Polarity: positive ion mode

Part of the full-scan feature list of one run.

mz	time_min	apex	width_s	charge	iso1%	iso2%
335.252	10.75	1.9e1	7	-	-	-
146.985	10.75	5.9e0	3	-	-	-
109.523	10.75	5.1e0	7	-	-	-
354.278	10.76	2.3e1	7	-	-	-
146.981	10.76	6.9e0	3	-	-	-
101.094	10.76	3.2e0	4	-	-	-
109.101	10.76	3.0e0	2	-	-	-
130.968	10.76	4.2e1	19	-	-	-
367.144	10.76	2.2e1	4	-	-	-
169.981	10.76	1.5e1	5	-	-	-
284.908	10.76	8.1e0	3	-	-	-
110.520	10.76	7.1e0	5	-	-	-
695.417	10.77	1.7e1	4	-	-	-
182.958	10.77	1.2e1	3	-	-	-
140.956	10.77	9.3e0	2	-	-	-
130.009	10.77	9.1e0	9	-	-	-
153.984	10.77	7.5e0	7	-	-	-
243.210	10.77	7.1e0	4	-	-	-
274.872	10.77	3.0e0	5	-	-	-
115.968	10.78	2.2e1	7	-	-	-
182.988	10.78	1.5e1	4	-	-	-
114.019	10.78	4.1e0	4	-	-	-
109.018	10.78	4.1e0	4	-	-	-
229.152	10.78	3.0e0	7	-	-	-
730.287	10.79	3.9e1	3	-	-	-
184.986	10.79	2.3e1	6	-	-	-
571.225	10.79	7.1e0	5	-	-	-
153.008	10.79	4.5e0	4	-	-	-
101.511	10.80	5.1e0	5	-	-	-
131.973	10.80	4.1e0	4	-	-	-
241.889	10.81	2.1e1	7	-	-	-
111.525	10.81	2.1e1	6	-	-	-
492.249	10.81	4.1e0	4	-	-	-
126.964	10.81	3.0e0	5	-	-	-
143.959	10.82	2.4e1	15	-	-	-
452.242	10.82	5.1e0	4	-	-	-
244.896	10.82	3.0e0	3	-	-	-
159.969	10.82	1.6e1	7	-	-	-
139.990	10.83	3.4e1	15	-	-	-
275.207	10.83	6.1e0	3	-	-	-
303.892	10.83	5.5e0	3	-	-	-
183.966	10.83	4.1e0	5	-	-	-
161.970	10.83	4.1e0	3	-	-	-
143.964	10.85	2.2e1	9	-	-	-
138.982	10.85	8.1e0	5	-	-	-
112.518	10.86	1.4e1	16	-	-	-
127.969	10.86	5.1e0	3	-	-	-
112.089	10.86	4.1e0	3	-	-	-
181.998	10.86	3.0e0	4	-	-	-
154.963	10.87	6.1e0	8	-	-	-
577.270	10.87	1.0e1	4	-	-	-
353.157	10.87	6.1e0	4	-	-	-
130.969	10.88	3.9e1	29	-	-	-
140.994	10.90	1.7e1	5	-	-	-
117.961	10.90	9.1e0	6	-	-	-
303.886	10.90	8.1e0	7	-	-	-
156.990	10.90	6.1e0	4	-	-	-
117.934	10.90	4.4e0	8	-	-	-
287.888	10.90	3.0e0	4	-	-	-
245.882	10.91	4.1e0	4	-	-	-
157.089	10.92	3.0e0	5	-	-	-
111.521	10.93	2.5e1	8	-	-	-
519.330	10.93	2.4e1	4	-	-	-
278.222	10.93	2.9e1	4	-	-	-
187.980	10.93	4.1e0	5	-	-	-
111.833	10.93	3.0e0	5	-	-	-
204.971	10.93	3.0e0	5	-	-	-
143.961	10.94	2.6e1	3	-	-	-
145.931	10.94	8.3e0	5	-	-	-
179.003	10.94	6.1e0	4	-	-	-
281.092	10.94	5.1e0	3	-	-	-
527.238	10.95	1.4e1	3	-	-	-
499.308	10.95	4.1e0	4	-	-	-
113.018	10.96	1.7e1	4	-	-	-
236.943	10.96	8.1e0	8	-	-	-
171.150	10.96	7.1e0	3	-	-	-
141.959	10.97	4.1e1	8	-	-	-
114.974	10.97	1.2e1	5	-	-	-
119.959	10.97	5.1e0	4	-	-	-
558.174	10.98	1.9e1	5	-	-	-
125.975	10.98	5.8e0	6	-	-	-
182.990	10.99	1.9e1	5	-	-	-
469.220	11.00	1.4e1	5	-	-	-
111.519	11.01	2.7e1	2	-	-	-
101.505	11.01	9.1e0	3	-	-	-
111.923	11.01	3.0e0	5	-	-	-
184.988	11.02	3.2e1	14	-	-	-
140.998	11.02	1.5e1	3	-	-	-
165.986	11.02	1.3e1	2	-	-	-
506.264	11.02	1.3e1	4	-	-	-
100.011	11.02	1.2e1	6	-	-	-
100.510	11.03	3.3e1	82	-	-	-
111.982	11.04	1.8e1	7	-	-	-
139.992	11.04	3.5e1	6	-	-	-
110.022	11.04	3.3e1	5	-	-	-
243.889	11.05	8.1e0	5	-	-	-
153.976	11.06	7.1e0	6	-	-	-
353.153	11.07	4.1e0	5	-	-	-
528.258	11.07	4.1e0	5	-	-	-
487.253	11.08	2.0e1	5	-	-	-
